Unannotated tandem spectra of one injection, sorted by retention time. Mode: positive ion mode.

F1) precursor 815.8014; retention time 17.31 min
81.0317 4
104.1045 6
145.0589 4
254.7996 4
363.3327 100
364.3326 5
447.4240 3
474.4455 8
475.4548 65
476.4579 14

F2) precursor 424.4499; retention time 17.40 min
83.0577 1
133.0829 2
169.1276 1
239.1477 3
288.9195 1
393.0099 2
407.3308 6
424.4499 100

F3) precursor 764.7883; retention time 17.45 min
341.2667 1
341.3506 17
423.3445 1
424.4492 4
425.4452 11
715.9048 4
716.0098 1
741.7546 1
747.0004 1
764.7905 100

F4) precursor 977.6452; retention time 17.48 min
85.1005 1
186.2242 2
341.3528 14
342.3516 2
476.7698 1
525.3635 2
533.2711 1
589.8717 1
924.2710 2
977.6447 100

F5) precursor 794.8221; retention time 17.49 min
130.1573 4
237.0714 3
341.3524 57
342.3560 72
453.4752 70
454.4792 100
455.3064 6
455.4845 5
478.3331 3
685.6484 4

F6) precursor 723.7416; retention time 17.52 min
133.0602 3
341.3504 12
342.3575 2
381.3110 3
383.3974 13
384.4028 2
684.7958 4
692.2404 4
707.8920 4
723.7407 100

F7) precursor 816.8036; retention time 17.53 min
341.3508 24
342.3566 12
363.3314 85
364.3366 97
365.3407 9
420.4011 14
475.4593 61
476.4622 100
477.3842 22
477.4700 14

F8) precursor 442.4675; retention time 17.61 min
71.0864 9
97.0463 3
103.0559 3
115.0558 8
186.2209 13
281.2656 3
299.2752 6
397.4133 100
398.4128 5
424.4330 8

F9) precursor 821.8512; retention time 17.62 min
184.0734 5
369.3831 26
370.3849 4
397.4135 100
398.4173 36
399.4247 5
423.4230 6
425.4473 44
453.4764 13
481.3681 7

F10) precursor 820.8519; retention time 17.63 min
239.1486 3
369.3772 2
374.3030 3
397.4142 20
398.4108 2
423.4280 2
424.4433 3
478.4389 3
479.3537 2
820.8492 100

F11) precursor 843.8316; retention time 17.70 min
391.3657 68
397.4140 38
398.4153 4
419.3936 33
420.3989 15
446.4212 8
447.4240 20
448.4325 4
475.4564 100
476.4594 6

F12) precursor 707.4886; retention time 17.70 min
184.0706 11
185.0723 3
301.2674 3
311.2534 20
311.2903 2
323.2200 3
369.3822 5
370.3802 3
675.6227 4
707.4879 100

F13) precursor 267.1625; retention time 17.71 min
71.0841 14
98.9855 5
123.0442 2
149.0618 8
192.9561 11
193.1210 2
217.1243 2
231.2026 3
262.1174 5
267.1606 100

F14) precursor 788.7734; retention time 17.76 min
72.0143 8
119.0867 9
133.0871 8
391.3655 89
392.3673 84
398.4092 7
419.3959 97
420.3994 100
575.5016 8
765.5046 7

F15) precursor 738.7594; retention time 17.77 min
73.0633 9
158.1879 9
313.2717 9
313.3260 14
341.3482 13
342.3558 10
369.3828 100
370.3873 94
397.4125 21
398.4208 12

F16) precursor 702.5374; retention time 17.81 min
184.0724 10
261.0708 3
503.3009 3
541.8857 2
670.5917 2
671.1615 2
671.2815 2
685.5145 2
689.6646 7
702.5427 100

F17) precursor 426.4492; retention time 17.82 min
315.2679 2
339.3427 11
394.2653 3
394.3111 1
395.0789 1
395.4040 11
409.3737 1
410.7954 2
411.2556 3
426.4491 100

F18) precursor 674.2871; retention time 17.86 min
81.0325 20
83.0487 20
86.0939 19
89.0596 18
97.0640 19
119.0833 18
305.2217 18
425.9865 24
622.3711 19
674.2861 100

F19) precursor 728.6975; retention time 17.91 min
57.0703 10
79.0522 4
95.0471 6
117.0699 4
184.0737 100
268.1301 5
332.2905 12
419.3952 64
545.4356 4
694.0808 5

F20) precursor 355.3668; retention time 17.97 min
57.0685 32
91.0553 17
148.1097 20
183.0671 100
260.8925 17
264.8640 16
273.9869 23
290.9229 17
298.9368 18
323.2282 29

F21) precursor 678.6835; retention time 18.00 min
81.0337 7
83.0486 10
97.0643 16
130.1617 9
147.0820 8
184.0729 56
313.3208 26
369.3817 100
624.3563 8
667.8404 8

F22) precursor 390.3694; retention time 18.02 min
93.0677 2
113.0410 2
149.0202 10
199.0349 2
279.1613 8
280.9138 2
323.8735 4
380.8230 2
381.8404 3
390.3685 100

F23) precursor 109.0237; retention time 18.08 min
76.9266 3
79.0125 22
79.0966 2
84.9592 5
92.9820 8
94.0474 2
107.0059 12
107.0312 1
109.0241 100

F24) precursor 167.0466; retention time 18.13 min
58.9423 30
84.9584 35
85.0626 15
88.9532 100
102.9315 29
102.9972 21
104.9453 35
105.0080 44
107.0849 18
135.0207 36

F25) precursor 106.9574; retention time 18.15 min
59.0048 7
74.9303 100
75.0013 7
77.0174 39
78.9489 14
88.9540 8
89.0156 15
91.0078 11
105.0126 5
106.9562 48

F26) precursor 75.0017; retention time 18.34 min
56.9630 21
58.0278 26
75.0022 100

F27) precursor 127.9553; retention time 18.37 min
56.0567 39
56.9417 22
56.9633 39
62.9806 41
69.9986 27
71.9289 40
95.8970 25
96.9352 100
99.9331 44
116.9290 41

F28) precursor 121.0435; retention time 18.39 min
84.9582 8
88.9525 100
88.9670 34
88.9814 9
89.0144 7
92.8991 10
92.9724 7
93.0124 21
102.9698 8
121.0445 41

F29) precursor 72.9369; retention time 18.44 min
55.0533 38
55.9316 13
55.9556 26
72.9370 100

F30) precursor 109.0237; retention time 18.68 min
56.9411 3
77.0963 4
79.0132 1
80.9440 4
84.9598 10
92.9841 5
109.0232 100

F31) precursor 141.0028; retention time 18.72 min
76.9275 59
76.9978 30
78.9655 52
79.0129 100
94.9590 40
107.0084 26
108.9731 27
109.0249 68
118.9196 32
122.9136 29

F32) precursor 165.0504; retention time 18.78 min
56.9412 49
86.9550 26
87.0186 15
88.9681 99
100.9321 100
101.0059 16
103.0136 38
117.0293 36
132.9028 19
146.9581 25

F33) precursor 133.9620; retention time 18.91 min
71.9281 4
84.9582 4
89.9681 8
101.0078 6
101.9653 5
102.0092 100
105.9304 4
116.9847 6
118.9427 4
133.9590 28

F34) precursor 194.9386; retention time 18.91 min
84.9576 26
116.9850 57
130.9616 49
134.9424 48
149.0098 56
162.9906 75
166.9251 36
169.9246 100
176.9677 46
177.0311 31

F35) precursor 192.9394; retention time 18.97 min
84.9588 100
104.9891 12
118.9432 11
126.0415 12
128.9653 22
132.9888 29
145.9465 10
156.9971 12
161.0181 12
174.9717 16

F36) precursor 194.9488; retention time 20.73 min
84.9597 100
121.0064 16
132.9543 12
138.9673 17
147.0220 17
150.9635 46
155.9200 15
156.9538 14
166.9331 14
166.9562 18

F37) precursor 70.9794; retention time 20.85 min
56.9640 22
70.9795 100

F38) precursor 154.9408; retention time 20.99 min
95.0098 9
122.9273 16
123.0028 77
124.9657 9
127.9408 13
136.9308 100
136.9780 27
137.0064 17
137.0195 15
154.9387 9

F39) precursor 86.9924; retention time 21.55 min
58.9686 3
68.9817 100
77.9425 5
86.9927 92

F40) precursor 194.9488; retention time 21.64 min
84.9594 100
103.9469 12
104.9585 22
140.9564 14
148.9996 14
150.9616 44
162.9551 18
176.8974 13
176.9602 19
194.9499 24

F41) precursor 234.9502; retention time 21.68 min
84.9596 18
167.0646 11
189.0425 12
202.8537 11
202.9554 10
206.8963 27
216.9372 47
218.9054 22
219.9146 15
234.9494 100

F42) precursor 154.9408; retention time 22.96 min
84.9588 16
98.9357 5
122.9291 6
123.0026 100
126.9848 5
135.9320 6
136.9295 36
136.9795 14
137.0194 12
154.9387 16

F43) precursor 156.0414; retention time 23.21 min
56.9631 40
78.9832 100
88.9513 68
92.9895 44
94.9567 45
96.9604 68
98.9759 57
109.9801 65
112.0503 82
120.9513 53

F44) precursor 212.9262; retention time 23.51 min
84.9588 100
134.9445 31
138.9613 16
146.9580 13
147.0181 10
148.9550 20
164.9207 11
180.9727 10
194.9071 17
194.9518 15

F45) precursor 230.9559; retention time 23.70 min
180.9462 20
194.9340 32
198.9103 24
198.9389 18
198.9557 16
198.9874 32
212.8912 9
212.9157 8
212.9473 16
230.9554 100

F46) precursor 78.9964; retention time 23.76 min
59.0039 4
60.9863 57
61.0139 1
76.9967 1
78.9965 100

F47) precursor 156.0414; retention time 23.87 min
79.9833 54
84.9607 59
95.0103 67
96.0110 56
107.9494 30
107.9964 61
112.0492 51
118.9194 37
120.9528 100
127.0351 88

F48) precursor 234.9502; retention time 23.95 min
56.9640 10
84.9590 14
101.0244 14
156.8878 12
158.9177 13
189.0131 16
198.9314 100
202.8980 28
216.8483 9
216.9382 53

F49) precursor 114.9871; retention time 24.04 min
68.9825 7
84.9596 5
86.9343 5
86.9627 6
86.9932 21
87.9244 4
87.9364 6
96.9334 7
96.9960 5
114.9863 100

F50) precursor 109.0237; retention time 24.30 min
59.0045 3
60.9842 10
76.9270 18
79.0138 15
80.9913 19
90.9357 3
90.9791 7
90.9948 11
92.9865 4
109.0236 100

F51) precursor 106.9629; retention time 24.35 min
58.9702 28
59.0062 42
60.9864 78
70.9793 52
75.0020 100
77.0163 20
78.9823 24
88.9530 76
88.9794 19
89.0179 16

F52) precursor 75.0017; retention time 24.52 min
51.1767 1
56.9410 10
65.9762 43
75.0035 100

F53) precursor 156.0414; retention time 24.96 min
62.9792 18
78.9842 33
79.9820 29
84.9578 20
89.9682 48
96.9932 27
103.9736 100
107.9529 24
119.9541 35
120.9160 26

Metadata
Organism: Mus musculus
Instrument: 6545 Q-TOF LC/MS
Sample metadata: treatment: LPS-induced ARDS, no EV; material: bronchoalveolar lavage fluid; latitude and longitude as deposited: 40.00 N, 83.02 W; extract: chloroform-methanol-water (1:3:1); health: ARDS model
Dataset: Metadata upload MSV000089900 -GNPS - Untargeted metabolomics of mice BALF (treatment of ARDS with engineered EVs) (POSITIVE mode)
